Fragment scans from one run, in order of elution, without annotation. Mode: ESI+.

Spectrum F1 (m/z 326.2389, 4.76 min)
{95.0588, 6}|{95.0844, 4}|{100.1103, 7}
{104.0521, 3}|{110.0701, 16}|{112.0866, 6}
{114.0903, 100}|{115.0942, 7}|{120.0795, 3}
{128.1057, 5}|{130.0651, 3}|{142.0855, 32}
{146.0596, 3}|{155.1173, 4}|{159.0919, 9}
{185.1653, 4}|{188.0704, 9}|{201.1018, 5}
{213.1600, 5}|{227.1749, 3}|{315.2501, 6}
{326.2435, 3}

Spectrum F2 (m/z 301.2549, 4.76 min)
{95.0601, 3}|{95.0845, 14}|{97.0993, 3}
{98.0586, 3}|{100.0743, 3}|{100.1107, 12}
{105.0682, 3}|{109.0999, 6}|{110.0703, 100}
{111.0722, 4}|{114.0903, 41}|{128.0709, 3}
{128.1061, 6}|{129.1033, 5}|{135.0536, 4}
{142.0854, 5}|{155.0919, 5}|{162.0664, 4}
{207.0875, 5}|{234.0987, 3}|{235.0824, 3}
{252.1088, 4}

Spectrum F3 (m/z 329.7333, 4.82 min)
{104.0516, 5}|{114.0903, 100}|{115.0937, 6}
{142.0856, 92}|{143.0888, 7}|{158.0997, 7}
{169.1335, 7}|{171.1491, 9}|{185.1646, 2}
{188.1754, 32}|{189.1787, 3}|{196.1329, 11}
{217.1367, 32}|{218.1397, 4}|{227.1752, 5}
{236.1537, 8}|{245.1316, 61}|{246.1350, 7}
{247.1284, 3}|{301.2595, 11}|{321.2247, 3}
{329.7379, 15}

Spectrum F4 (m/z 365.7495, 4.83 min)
{100.1110, 88}|{114.0905, 73}|{128.1063, 54}
{134.0261, 36}|{142.0856, 87}|{156.1016, 46}
{166.0858, 19}|{169.1331, 13}|{188.1760, 22}
{197.1283, 18}|{217.1367, 18}|{227.1746, 18}
{230.1978, 21}|{245.1315, 38}|{261.1263, 25}
{329.7381, 100}|{330.2390, 45}|{333.7555, 45}
{343.2809, 37}|{357.2978, 54}|{358.2153, 43}
{365.7542, 98}

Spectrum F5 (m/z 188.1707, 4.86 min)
{95.0840, 13}|{103.0527, 13}|{109.0990, 19}
{110.1040, 9}|{115.0534, 100}|{116.0504, 10}
{116.9278, 10}|{117.0555, 15}|{118.0650, 53}
{118.9417, 12}|{120.0803, 9}|{121.0729, 10}
{128.9360, 10}|{130.0649, 30}|{132.0805, 9}
{142.0653, 24}|{143.0724, 61}|{144.0795, 26}
{146.0590, 38}|{160.0757, 14}|{163.0864, 16}
{170.0609, 10}

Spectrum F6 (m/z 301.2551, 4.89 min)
{95.0842, 9}|{96.0860, 2}|{98.0958, 2}
{100.1110, 100}|{101.1147, 7}|{109.0644, 3}
{109.1015, 3}|{110.0705, 38}|{111.0731, 3}
{114.0998, 4}|{120.0800, 2}|{126.0903, 8}
{128.1056, 18}|{129.1078, 2}|{131.1280, 2}
{135.0556, 3}|{144.1013, 2}|{146.0823, 2}
{156.1013, 6}|{230.1964, 3}|{237.1391, 6}
{283.1445, 5}

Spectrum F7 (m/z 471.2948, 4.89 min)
{95.0844, 23}|{100.1104, 41}|{101.1087, 30}
{109.0997, 21}|{114.0902, 88}|{129.1002, 30}
{142.0853, 84}|{144.0787, 30}|{185.0661, 27}
{227.1749, 29}|{269.0917, 25}|{283.1058, 24}
{320.7631, 59}|{326.2470, 22}|{334.7617, 100}
{335.2648, 42}|{340.2544, 40}|{341.2614, 21}
{343.2844, 96}|{344.2815, 24}|{354.2689, 22}
{456.3633, 36}

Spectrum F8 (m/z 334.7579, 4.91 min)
{100.0744, 4}|{114.0903, 100}|{115.0935, 6}
{131.1283, 5}|{142.0855, 80}|{143.0889, 6}
{185.1645, 36}|{186.1678, 4}|{188.1754, 2}
{196.1332, 2}|{213.1603, 42}|{214.1638, 5}
{227.1752, 4}|{230.1972, 16}|{326.2449, 40}
{327.2477, 7}|{334.7624, 12}

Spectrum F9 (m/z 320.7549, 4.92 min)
{100.1106, 5}|{114.0902, 100}|{115.0936, 6}
{128.1061, 2}|{142.0855, 92}|{143.0886, 8}
{157.1370, 6}|{171.1491, 6}|{185.1647, 3}
{188.1753, 26}|{189.1783, 3}|{196.1328, 8}
{199.1802, 15}|{213.1594, 3}|{227.1750, 47}
{228.1782, 5}|{255.1700, 2}|{301.2595, 11}
{320.7596, 11}

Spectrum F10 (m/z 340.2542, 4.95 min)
{95.0842, 4}|{100.1107, 25}|{104.0518, 8}
{110.0699, 4}|{110.0952, 3}|{114.0905, 100}
{115.0941, 6}|{128.1064, 12}|{142.0857, 32}
{143.0895, 4}|{155.1176, 5}|{156.1015, 3}
{158.1001, 5}|{169.1336, 3}|{188.1760, 4}
{199.1799, 3}|{203.1209, 3}|{210.1488, 3}
{217.1371, 7}|{220.1480, 4}|{227.1753, 5}
{245.1323, 6}

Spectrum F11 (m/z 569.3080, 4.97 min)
{98.0586, 4}|{101.1062, 8}|{129.1014, 100}
{130.1047, 8}|{195.1485, 4}|{222.1599, 4}
{240.1705, 4}|{257.1975, 28}|{258.2004, 4}
{280.2263, 7}|{385.2917, 17}|{513.3859, 5}
{529.8950, 9}|{530.3917, 7}|{538.8998, 33}
{539.4017, 24}|{539.9039, 7}|{540.4040, 4}
{561.8918, 6}|{562.3922, 5}|{562.8917, 5}
{569.3139, 100}

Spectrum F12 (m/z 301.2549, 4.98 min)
{95.0842, 5}|{100.1109, 100}|{101.1143, 7}
{110.0702, 11}|{114.0912, 10}|{114.0995, 8}
{120.0796, 3}|{128.1062, 36}|{129.1086, 4}
{131.1290, 2}|{140.1061, 2}|{142.0844, 2}
{156.1024, 9}|{199.1794, 2}|{213.1960, 2}
{227.1860, 4}|{241.1914, 2}|{244.2129, 10}
{245.2153, 2}

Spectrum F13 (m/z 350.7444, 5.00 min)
{104.0517, 5}|{114.0903, 79}|{115.0936, 5}
{131.1284, 4}|{142.0856, 65}|{143.0890, 5}
{158.0997, 5}|{169.1334, 11}|{185.1648, 4}
{196.1333, 2}|{213.1684, 9}|{217.1366, 39}
{218.1395, 4}|{230.1972, 14}|{245.1316, 42}
{246.1347, 5}|{326.2543, 7}|{343.2812, 100}
{344.2841, 18}|{350.7487, 19}

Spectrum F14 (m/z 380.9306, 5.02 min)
{95.0842, 3}|{100.1108, 4}|{129.1013, 9}
{142.0859, 3}|{199.1804, 5}|{227.1753, 5}
{306.2092, 3}|{340.2595, 8}|{341.2641, 2}
{341.7706, 38}|{342.2718, 15}|{342.7735, 3}
{343.2813, 14}|{344.2848, 3}|{353.9321, 5}
{354.2703, 3}|{359.9373, 6}|{369.2575, 3}
{374.9316, 11}|{375.2641, 10}|{376.9321, 5}
{380.9352, 100}

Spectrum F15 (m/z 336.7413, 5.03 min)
{100.1110, 14}|{114.0903, 100}|{128.1061, 3}
{131.1285, 4}|{142.0856, 78}|{156.1014, 2}
{185.1649, 6}|{188.1754, 6}|{196.1333, 2}
{199.1804, 26}|{213.1683, 10}|{217.1370, 2}
{227.1752, 29}|{230.1974, 14}|{245.1319, 4}
{326.2542, 9}

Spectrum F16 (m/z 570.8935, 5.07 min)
{114.0889, 6}|{129.1017, 34}|{142.0850, 11}
{227.1755, 20}|{257.1964, 9}|{340.2576, 33}
{341.2650, 7}|{341.7717, 15}|{342.2762, 12}
{343.2835, 6}|{385.2883, 14}|{538.8978, 13}
{539.4007, 10}|{539.9000, 6}|{559.9216, 8}
{560.4236, 7}|{561.8981, 7}|{563.8950, 8}
{565.3831, 8}|{566.9298, 8}|{569.3127, 23}
{570.8981, 100}

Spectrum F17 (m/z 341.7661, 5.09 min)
{100.1109, 4}|{114.0903, 100}|{115.0937, 6}
{131.1284, 4}|{142.0856, 79}|{143.0890, 6}
{185.1647, 6}|{188.1754, 2}|{199.1804, 32}
{200.1837, 4}|{213.1675, 8}|{227.1754, 36}
{228.1786, 4}|{230.1974, 16}|{326.2539, 9}
{340.2594, 37}|{341.7708, 13}

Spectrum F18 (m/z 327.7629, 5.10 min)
{100.1108, 100}|{101.1142, 7}|{114.0904, 100}
{115.0934, 6}|{128.1062, 73}|{129.1096, 6}
{142.0856, 92}|{143.0889, 7}|{156.1014, 66}
{157.1048, 6}|{157.1371, 7}|{171.1492, 10}
{188.1755, 49}|{199.1804, 29}|{210.1485, 17}
{227.1753, 52}|{228.1785, 7}|{234.1834, 11}
{241.1909, 19}|{301.2598, 7}|{315.2753, 13}
{327.7673, 24}

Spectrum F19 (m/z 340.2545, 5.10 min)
{100.1108, 8}|{114.0902, 100}|{115.0936, 6}
{128.1062, 3}|{131.1284, 5}|{142.0855, 80}
{143.0889, 6}|{156.1015, 2}|{185.1646, 7}
{188.1755, 2}|{199.1802, 29}|{200.1835, 4}
{213.1675, 9}|{227.1752, 37}|{228.1786, 5}
{230.1973, 15}|{326.2535, 10}|{340.2591, 37}

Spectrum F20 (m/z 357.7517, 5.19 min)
{100.1107, 100}|{101.1140, 6}|{104.0516, 4}
{114.0903, 47}|{115.0934, 3}|{118.0674, 7}
{128.1062, 15}|{142.0855, 37}|{143.0890, 3}
{156.1013, 12}|{158.0997, 4}|{169.1333, 5}
{213.1701, 5}|{217.1366, 21}|{230.1972, 10}
{231.1524, 6}|{245.1316, 27}|{246.1348, 3}
{340.2685, 3}|{343.2812, 19}|{344.2842, 4}
{357.7564, 16}

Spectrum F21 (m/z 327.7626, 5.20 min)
{100.1107, 58}|{114.0903, 100}|{115.0936, 6}
{120.0799, 7}|{128.1063, 31}|{142.0855, 93}
{143.0887, 7}|{156.1012, 32}|{157.1362, 9}
{185.1649, 8}|{188.1750, 13}|{196.1330, 7}
{199.1800, 26}|{202.1910, 25}|{210.1487, 5}
{213.1589, 4}|{227.1750, 49}|{228.1789, 8}
{241.1905, 9}|{315.2758, 13}|{319.2549, 4}
{327.7675, 16}

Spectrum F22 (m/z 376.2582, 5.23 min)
{100.1108, 100}|{114.0904, 9}|{128.1064, 7}
{129.1015, 11}|{142.0854, 15}|{156.1010, 11}
{217.1367, 7}|{245.1324, 10}|{340.2597, 7}
{340.7626, 9}|{341.7696, 9}|{343.2810, 10}
{357.2962, 15}|{358.2155, 6}|{370.9407, 9}
{371.2742, 6}|{372.2318, 7}|{372.7614, 49}
{373.2625, 21}|{373.7432, 37}|{374.2437, 12}
{376.2629, 28}

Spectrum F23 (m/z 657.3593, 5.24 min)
{100.1108, 16}|{129.1011, 7}|{199.1786, 8}
{210.1494, 4}|{227.1758, 10}|{243.0836, 3}
{326.2451, 5}|{331.0834, 4}|{340.2609, 19}
{341.2611, 4}|{354.2733, 14}|{355.2767, 4}
{453.3428, 24}|{454.3463, 6}|{467.3589, 9}
{546.9174, 5}|{564.9091, 3}|{565.9132, 4}
{653.3351, 8}|{654.3390, 3}|{654.5291, 4}
{657.3660, 100}

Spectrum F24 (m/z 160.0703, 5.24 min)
{95.0649, 10}|{103.0385, 9}|{103.0542, 14}
{104.0518, 13}|{114.9714, 8}|{115.0541, 35}
{117.0561, 87}|{118.0639, 100}|{119.0985, 9}
{128.0461, 8}|{130.0641, 37}|{131.0727, 29}
{132.0800, 12}|{133.0676, 7}|{140.0500, 13}
{141.0307, 7}|{142.0635, 16}|{143.0703, 20}
{144.0688, 49}|{144.0813, 37}|{145.0767, 7}
{155.0598, 7}

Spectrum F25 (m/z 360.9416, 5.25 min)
{100.1108, 67}|{114.0904, 32}|{142.0854, 43}
{156.1015, 5}|{169.1334, 7}|{217.1366, 30}
{230.1973, 7}|{231.1525, 6}|{244.2130, 7}
{245.1315, 35}|{259.1467, 7}|{261.1594, 5}
{343.2810, 60}|{344.2840, 12}|{357.2966, 77}
{357.7563, 100}|{358.2154, 34}|{358.2576, 50}
{358.2993, 15}|{358.7597, 26}|{359.2188, 7}
{359.2616, 9}

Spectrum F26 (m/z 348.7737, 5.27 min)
{100.1108, 100}|{101.1141, 6}|{114.0903, 49}
{115.0937, 3}|{128.1061, 37}|{129.1094, 3}
{131.1283, 4}|{142.0856, 37}|{143.0891, 3}
{156.1013, 25}|{185.1644, 3}|{199.1802, 24}
{200.1835, 3}|{213.1696, 8}|{227.1752, 21}
{230.1973, 13}|{241.1907, 8}|{326.2547, 5}
{340.2610, 11}|{343.2811, 62}|{344.2841, 11}
{348.7781, 12}

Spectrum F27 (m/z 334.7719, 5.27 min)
{100.1108, 100}|{101.1141, 6}|{114.0903, 8}
{128.1060, 64}|{129.1090, 6}|{142.0859, 7}
{156.1013, 55}|{157.1047, 5}|{164.1449, 4}
{171.1489, 5}|{188.1755, 23}|{189.1786, 2}
{199.1803, 11}|{213.1965, 2}|{224.1641, 8}
{227.1753, 10}|{241.1909, 21}|{242.1942, 3}
{255.2066, 2}|{315.2753, 9}|{334.7757, 10}

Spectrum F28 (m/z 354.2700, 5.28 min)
{100.1109, 35}|{101.1140, 3}|{104.0517, 5}
{114.0903, 100}|{115.0937, 6}|{120.0794, 2}
{128.1062, 10}|{131.1285, 3}|{142.0856, 43}
{143.0888, 3}|{156.1023, 4}|{158.0998, 7}
{169.1334, 7}|{199.1803, 3}|{217.1367, 16}
{227.1836, 5}|{230.1973, 3}|{231.1521, 2}
{244.2129, 6}|{245.1316, 16}|{340.2696, 3}
{343.2812, 8}

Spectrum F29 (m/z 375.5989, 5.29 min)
{95.0845, 23}|{100.1109, 69}|{104.0517, 52}
{109.0999, 20}|{123.1158, 12}|{129.1015, 100}
{257.1967, 33}|{300.8776, 23}|{301.2117, 14}
{334.7753, 42}|{335.2770, 21}|{357.2973, 14}
{363.9259, 15}|{366.2698, 13}|{369.9328, 73}
{370.2664, 36}|{370.9415, 19}|{371.2758, 21}
{372.2737, 44}|{372.7613, 14}|{372.9427, 13}
{373.7428, 24}

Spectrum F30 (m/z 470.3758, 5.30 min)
{95.0844, 22}|{100.1108, 36}|{104.0516, 28}
{114.0910, 50}|{128.1053, 33}|{129.1015, 100}
{142.0857, 32}|{144.0797, 31}|{156.1006, 20}
{176.0524, 49}|{227.1767, 16}|{257.1934, 14}
{340.2642, 13}|{343.2811, 22}|{348.7772, 37}
{349.2796, 27}|{357.2970, 39}|{375.9377, 35}
{376.2677, 16}|{385.2925, 20}|{450.8128, 15}
{470.3802, 67}

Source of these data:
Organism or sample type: Photorhabdus or Xenorhabdus
Acquired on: impact
Preparation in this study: Bacterial cultures grown in two media, extracted with methanol, analysed by LC-MS/MS on a Bruker impact qTOF.
Run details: extract: methanol; material: bacterial culture extract; method: Bruker impact qTOF LC-MS/MS
Project: PhotoXeno Thai screen
Tags: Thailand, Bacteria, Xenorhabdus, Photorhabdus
